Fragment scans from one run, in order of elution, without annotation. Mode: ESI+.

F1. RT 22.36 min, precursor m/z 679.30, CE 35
>50%: 521.91 / 642.94 / 646.88. 5-20%: 507.75 / 525.79 / 618.90 / 628.93 / 647.90 / 660.87.

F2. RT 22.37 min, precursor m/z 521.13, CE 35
>50%: 272.73. 20-50%: 502.69. 5-20%: 314.72 / 380.84 / 484.73. <5%: 296.79.

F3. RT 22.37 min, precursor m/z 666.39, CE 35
>50%: 606.04. 20-50%: 666.01. 5-20%: 606.98. <5%: 648.12.

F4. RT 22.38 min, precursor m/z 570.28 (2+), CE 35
>50%: 666.00. 5-20%: 294.68 / 324.71 / 455.93 / 456.53 / 479.79 / 503.95 / 666.99. <5%: 552.50.

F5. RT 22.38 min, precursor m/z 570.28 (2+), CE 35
>50%: 665.96. 20-50%: 667.03. 5-20%: 294.70 / 324.64 / 455.95 / 456.60 / 480.12 / 503.97. <5%: 561.09.

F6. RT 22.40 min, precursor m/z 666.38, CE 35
>50%: 606.03. 20-50%: 666.02. 5-20%: 607.01. <5%: 648.06.

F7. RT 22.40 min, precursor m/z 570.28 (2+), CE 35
>50%: 665.98. 20-50%: 456.48. 5-20%: 294.72 / 324.72 / 455.82 / 503.98 / 552.53. <5%: 479.84 / 570.14 / 667.10.

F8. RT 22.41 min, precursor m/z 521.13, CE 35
>50%: 272.79. 20-50%: 502.71. 5-20%: 314.74 / 380.79 / 484.67. <5%: 296.77 / 338.79.

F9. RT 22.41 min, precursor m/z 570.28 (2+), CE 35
>50%: 666.01. 20-50%: 667.02. 5-20%: 294.67 / 324.65 / 455.76 / 456.51 / 479.97 / 503.97 / 570.02. <5%: 552.59 / 560.96.

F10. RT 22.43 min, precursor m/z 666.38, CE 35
>50%: 605.99. 20-50%: 666.01. 5-20%: 607.03.

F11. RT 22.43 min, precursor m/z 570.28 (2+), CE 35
>50%: 665.93. 20-50%: 456.39. 5-20%: 294.74 / 324.66 / 479.84 / 503.91 / 552.61. <5%: 569.92.

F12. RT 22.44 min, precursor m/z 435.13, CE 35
>50%: 272.75.

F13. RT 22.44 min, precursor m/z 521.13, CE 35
>50%: 272.78. 20-50%: 502.69. 5-20%: 296.79 / 314.73 / 380.79 / 484.70. <5%: 338.74.

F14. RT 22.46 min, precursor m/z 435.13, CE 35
>50%: 272.77.

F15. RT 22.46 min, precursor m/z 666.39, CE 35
>50%: 606.00. 20-50%: 666.01. 5-20%: 607.16.

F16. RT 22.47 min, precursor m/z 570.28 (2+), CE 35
>50%: 665.95. 5-20%: 294.65 / 455.88 / 456.61 / 479.90 / 503.96 / 552.40 / 569.92. <5%: 324.75 / 560.84.

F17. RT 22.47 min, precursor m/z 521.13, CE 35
>50%: 272.72. 20-50%: 502.66. 5-20%: 296.76 / 314.67 / 380.79 / 484.73 / 520.81. <5%: 338.75.

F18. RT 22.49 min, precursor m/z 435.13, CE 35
>50%: 272.72.

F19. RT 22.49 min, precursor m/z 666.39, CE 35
>50%: 606.06 / 666.03. 5-20%: 607.09.

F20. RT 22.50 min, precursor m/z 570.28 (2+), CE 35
>50%: 665.98. 20-50%: 456.42. 5-20%: 294.73 / 324.69 / 479.88 / 503.95 / 552.50 / 569.93.

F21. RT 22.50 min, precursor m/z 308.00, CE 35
>50%: 307.66. <5%: 97.89 / 100.86 / 106.91 / 136.85 / 142.99 / 182.02 / 185.11 / 187.97 / 220.80 / 245.87 / 246.73 / 248.84 / 261.91 / 262.91 / 277.82 / 279.69 / 280.70 / 287.12 / 287.77.

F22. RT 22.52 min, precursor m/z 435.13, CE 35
>50%: 272.78.

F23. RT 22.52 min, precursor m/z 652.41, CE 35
>50%: 592.13 / 652.04. 20-50%: 593.11. 5-20%: 634.02.

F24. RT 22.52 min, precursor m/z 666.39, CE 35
>50%: 606.06 / 666.05. 20-50%: 607.14.

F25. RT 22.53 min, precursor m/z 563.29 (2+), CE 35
>50%: 652.07. 20-50%: 653.05. 5-20%: 294.64 / 456.44 / 490.02. <5%: 324.65 / 472.59 / 554.20.

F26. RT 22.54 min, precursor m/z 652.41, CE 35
>50%: 592.10 / 652.04. 20-50%: 593.16. 5-20%: 634.00.

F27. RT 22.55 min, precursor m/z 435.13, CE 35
>50%: 272.74.

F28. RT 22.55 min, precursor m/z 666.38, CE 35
>50%: 606.10 / 665.99. 5-20%: 607.13.

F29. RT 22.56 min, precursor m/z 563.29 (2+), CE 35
>50%: 652.02. 5-20%: 294.62 / 324.60 / 456.53 / 472.70 / 490.03. <5%: 455.80.

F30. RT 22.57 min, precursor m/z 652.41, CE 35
>50%: 592.10 / 652.01. 20-50%: 593.11. 5-20%: 634.01. <5%: 574.11.

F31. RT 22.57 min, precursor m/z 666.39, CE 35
>50%: 606.02 / 666.03. 20-50%: 607.06.

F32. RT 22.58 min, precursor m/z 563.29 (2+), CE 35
>50%: 652.05. 20-50%: 456.50. 5-20%: 294.68 / 324.63 / 472.75 / 490.07.

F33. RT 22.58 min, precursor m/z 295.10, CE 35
>50%: 258.47. 20-50%: 240.59. 5-20%: 114.61 / 144.65 / 162.64 / 239.73 / 276.64. <5%: 126.62 / 238.79.

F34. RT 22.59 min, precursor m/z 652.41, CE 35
>50%: 592.09 / 652.10. 20-50%: 593.17. 5-20%: 633.95.

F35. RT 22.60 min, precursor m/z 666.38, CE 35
>50%: 606.03 / 666.05. 20-50%: 607.05.

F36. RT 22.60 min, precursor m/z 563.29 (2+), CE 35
>50%: 652.04. 20-50%: 456.47. 5-20%: 294.73 / 472.84 / 489.99. <5%: 324.62 / 553.88 / 653.11.

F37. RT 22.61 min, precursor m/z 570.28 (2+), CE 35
>50%: 666.00. 5-20%: 294.69 / 324.59 / 456.43 / 479.64 / 503.96 / 570.17. <5%: 455.75 / 560.76 / 667.02.

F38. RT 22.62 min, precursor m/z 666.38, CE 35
>50%: 606.03 / 666.04. 20-50%: 607.11.

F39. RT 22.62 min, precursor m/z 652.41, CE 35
>50%: 592.04 / 652.05. 20-50%: 593.12. 5-20%: 634.03.

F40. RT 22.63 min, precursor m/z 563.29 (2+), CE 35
>50%: 652.04. 20-50%: 456.39. 5-20%: 294.62 / 472.79 / 490.06 / 553.97. <5%: 324.60.

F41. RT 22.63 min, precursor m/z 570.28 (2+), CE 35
>50%: 665.98. 5-20%: 294.57 / 324.72 / 456.51 / 479.88 / 503.99 / 666.98. <5%: 455.82 / 569.99.

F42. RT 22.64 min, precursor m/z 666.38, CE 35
>50%: 606.08 / 666.01. 5-20%: 607.01.

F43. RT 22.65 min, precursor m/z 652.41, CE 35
>50%: 592.11 / 652.03. 20-50%: 593.07. 5-20%: 634.07.

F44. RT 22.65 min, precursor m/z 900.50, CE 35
>50%: 900.18. 5-20%: 414.02. <5%: 272.91 / 396.11 / 397.14 / 415.01 / 576.15 / 577.15.

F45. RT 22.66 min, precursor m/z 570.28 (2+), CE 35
>50%: 665.98. 20-50%: 456.47. 5-20%: 294.66 / 504.04. <5%: 324.56 / 455.74 / 479.91 / 570.25.

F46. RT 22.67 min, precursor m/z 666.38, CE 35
>50%: 606.08 / 666.04. 5-20%: 607.06.

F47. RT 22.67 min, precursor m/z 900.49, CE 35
>50%: 900.17. 5-20%: 414.03. <5%: 396.04 / 397.09 / 415.17 / 576.03 / 577.13.

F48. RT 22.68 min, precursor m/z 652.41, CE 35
>50%: 592.07 / 652.12. 20-50%: 593.13. 5-20%: 633.99.

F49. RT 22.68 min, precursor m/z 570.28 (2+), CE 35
>50%: 666.04. 5-20%: 294.63 / 455.88 / 456.51 / 479.71 / 504.02. <5%: 324.53 / 560.92.

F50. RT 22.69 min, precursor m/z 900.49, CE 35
>50%: 900.22. <5%: 272.92 / 396.11 / 397.16 / 414.09 / 415.04 / 576.06 / 577.23.

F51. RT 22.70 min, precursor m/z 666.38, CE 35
>50%: 606.05 / 666.08. 20-50%: 607.17.

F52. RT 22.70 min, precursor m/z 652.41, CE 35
>50%: 592.09 / 652.11. 20-50%: 593.08. 5-20%: 634.01.

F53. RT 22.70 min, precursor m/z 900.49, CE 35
>50%: 414.05 / 415.07. 20-50%: 416.23 / 577.16. 5-20%: 255.95 / 272.92 / 273.98 / 396.10 / 397.13 / 398.12 / 576.12 / 578.06 / 738.84 / 740.39. <5%: 884.53.

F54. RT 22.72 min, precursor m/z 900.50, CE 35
>50%: 900.15. 5-20%: 414.04. <5%: 272.96 / 396.11 / 397.17 / 415.16 / 576.21 / 577.14.

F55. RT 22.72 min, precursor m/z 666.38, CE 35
>50%: 606.06 / 666.09. 5-20%: 607.07.

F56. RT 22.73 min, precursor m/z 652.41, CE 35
>50%: 592.11 / 652.04. 20-50%: 593.11. 5-20%: 634.06. <5%: 574.09.

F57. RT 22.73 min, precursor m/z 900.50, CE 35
>50%: 414.07 / 415.06. 20-50%: 416.07 / 577.12. 5-20%: 396.15 / 397.06 / 576.07 / 578.24 / 739.01. <5%: 255.91 / 272.87 / 559.04 / 740.16 / 884.06.

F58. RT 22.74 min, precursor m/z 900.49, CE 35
>50%: 900.17. 5-20%: 414.05. <5%: 396.01 / 396.98 / 415.15 / 576.19 / 577.26.

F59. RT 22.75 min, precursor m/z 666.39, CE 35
>50%: 606.06 / 666.01. 20-50%: 607.03.

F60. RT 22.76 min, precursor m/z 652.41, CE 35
>50%: 592.07 / 652.05. 20-50%: 593.11. 5-20%: 633.99.

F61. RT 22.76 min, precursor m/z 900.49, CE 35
>50%: 414.02 / 415.02. 20-50%: 396.05 / 416.16 / 577.14. 5-20%: 272.96 / 273.84 / 397.16 / 398.24 / 435.14 / 436.13 / 576.20 / 578.22 / 739.06 / 884.19 / 898.96. <5%: 254.99 / 387.05 / 740.20 / 882.94 / 894.92 / 896.08.

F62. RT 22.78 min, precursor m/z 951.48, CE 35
>50%: 626.48 / 788.36. 20-50%: 446.55 / 608.33 / 769.15 / 770.29 / 787.31 / 931.80 / 932.71. 5-20%: 374.54 / 473.30 / 642.45 / 719.54 / 789.08 / 860.92 / 891.18 / 895.05 / 913.34 / 914.94 / 919.15 / 920.30 / 951.86.

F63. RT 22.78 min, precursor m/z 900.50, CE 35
>50%: 900.17. 5-20%: 414.06. <5%: 396.07 / 397.06 / 415.13 / 576.10 / 577.22 / 738.11.

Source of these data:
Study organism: Solanum lycopersicum
Mass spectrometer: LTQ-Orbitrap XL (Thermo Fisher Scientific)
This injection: organism: Solanum lycopersicum; dev stage: stage 4 fruit; ecotype: Micro-Tom; tissue: fruit; cultivar: Micro-Tom
Dataset: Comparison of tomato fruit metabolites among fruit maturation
